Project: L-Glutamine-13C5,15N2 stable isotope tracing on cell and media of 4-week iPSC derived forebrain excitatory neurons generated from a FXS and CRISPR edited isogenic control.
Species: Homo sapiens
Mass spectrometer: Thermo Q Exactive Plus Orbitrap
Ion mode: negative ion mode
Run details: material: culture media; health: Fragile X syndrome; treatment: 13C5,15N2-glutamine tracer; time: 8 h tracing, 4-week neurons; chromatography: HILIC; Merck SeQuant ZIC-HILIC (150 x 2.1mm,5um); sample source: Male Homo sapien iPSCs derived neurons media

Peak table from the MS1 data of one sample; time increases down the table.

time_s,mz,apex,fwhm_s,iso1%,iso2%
502,82.040,8.3e5,4,-,-
502,98.023,8.0e5,50,-,-
502,95.024,7.3e5,24,-,-
502,99.019,5.9e5,48,-,-
502,138.066,5.7e5,17,-,-
502,133.040,5.6e5,20,-,-
502,80.964,5.1e5,62,-,-
502,116.024,5.1e5,20,-,-
502,214.073,4.8e5,14,-,-
502,210.078,4.6e5,7,-,-
502,111.019,4.4e5,44,-,-
502,173.083,4.3e5,43,-,-
502,184.062,4.2e5,41,-,-
502,139.050,4.0e5,9,-,-
502,213.089,3.8e5,20,-,-
502,166.061,3.8e5,23,-,-
502,158.046,3.5e5,21,-,-
502,94.029,3.2e5,48,-,-
502,119.060,3.1e5,14,-,-
502,110.024,2.9e5,50,-,-
502,94.003,2.9e5,17,-,-
502,96.008,2.7e5,43,-,-
502,178.061,2.7e5,41,-,-
502,151.050,2.6e5,41,-,-
502,140.046,2.5e5,16,-,-
502,190.062,2.4e5,10,-,-
502,155.035,2.4e5,23,-,-
502,137.046,2.3e5,13,-,-
502,98.035,2.1e5,18,-,-
502,203.057,2.1e5,17,-,-
502,108.044,2.0e5,7,-,-
502,103.034,1.9e5,21,-,-
502,182.046,1.7e5,10,-,-
502,180.077,1.7e5,7,-,-
502,115.050,1.6e5,11,-,-
502,141.066,1.5e5,14,-,-
502,223.073,1.5e5,8,-,-
502,253.085,1.4e5,22,-,-
502,100.003,1.3e5,9,-,-
502,343.076,1.2e5,17,-,-
502,282.111,1.1e5,24,-,-
502,238.085,1.1e5,3,-,-
503,149.046,8.3e5,21,-,-
503,110.035,8.3e5,24,-,-
503,160.051,6.5e5,18,-,-
503,137.035,6.3e5,24,-,-
503,125.035,6.1e5,20,-,-
503,97.039,5.5e5,44,-,-
503,119.024,5.4e5,20,-,-
503,216.089,5.4e5,13,-,-
503,111.055,4.8e5,48,-,-
503,134.071,4.8e5,11,-,-
503,108.055,4.3e5,23,-,-
503,190.073,4.3e5,41,-,-
503,185.082,4.3e5,23,-,-
503,96.055,4.1e5,24,-,-
503,117.020,3.9e5,13,-,-
503,225.089,3.7e5,8,-,-
503,161.082,3.7e5,16,-,-
503,135.067,3.5e5,23,-,-
503,120.019,3.5e5,21,-,-
503,200.094,3.5e5,13,-,-
503,123.019,3.4e5,18,-,-
503,135.030,3.1e5,13,-,-
503,183.067,3.0e5,14,-,-
503,191.057,2.9e5,18,-,-
503,174.077,2.9e5,14,-,-
503,113.034,2.9e5,44,-,-
503,136.042,2.9e5,6,-,-
503,142.040,2.8e5,11,-,-
503,165.077,2.8e5,16,-,-
503,159.030,2.7e5,14,-,-
503,76.003,2.7e5,18,-,-
503,104.024,2.7e5,14,-,-
503,199.073,2.6e5,21,-,-
503,204.089,2.6e5,23,-,-
503,229.084,2.5e5,7,-,-
503,255.100,2.5e5,11,5,-
503,148.062,2.3e5,13,-,-
503,230.105,2.2e5,21,-,-
503,176.057,2.2e5,23,-,-
503,226.073,2.0e5,7,-,-
503,188.093,2.0e5,17,-,-
503,115.029,1.8e5,20,-,-
503,242.105,1.8e5,13,-,-
503,135.019,1.8e5,20,-,-
503,123.030,1.6e5,7,-,-
503,224.094,1.6e5,11,-,-
503,141.030,1.6e5,8,-,-
503,122.071,1.5e5,11,-,-
503,153.066,1.5e5,18,-,-
503,192.077,1.4e5,8,-,-
503,155.045,1.4e5,6,-,-
503,218.104,1.4e5,9,-,-
503,187.073,1.3e5,6,-,-
503,93.045,1.3e5,6,-,-
503,266.116,1.2e5,9,-,-
503,126.019,1.2e5,11,-,-
503,138.019,1.2e5,14,-,-
503,201.089,1.2e5,6,-,-
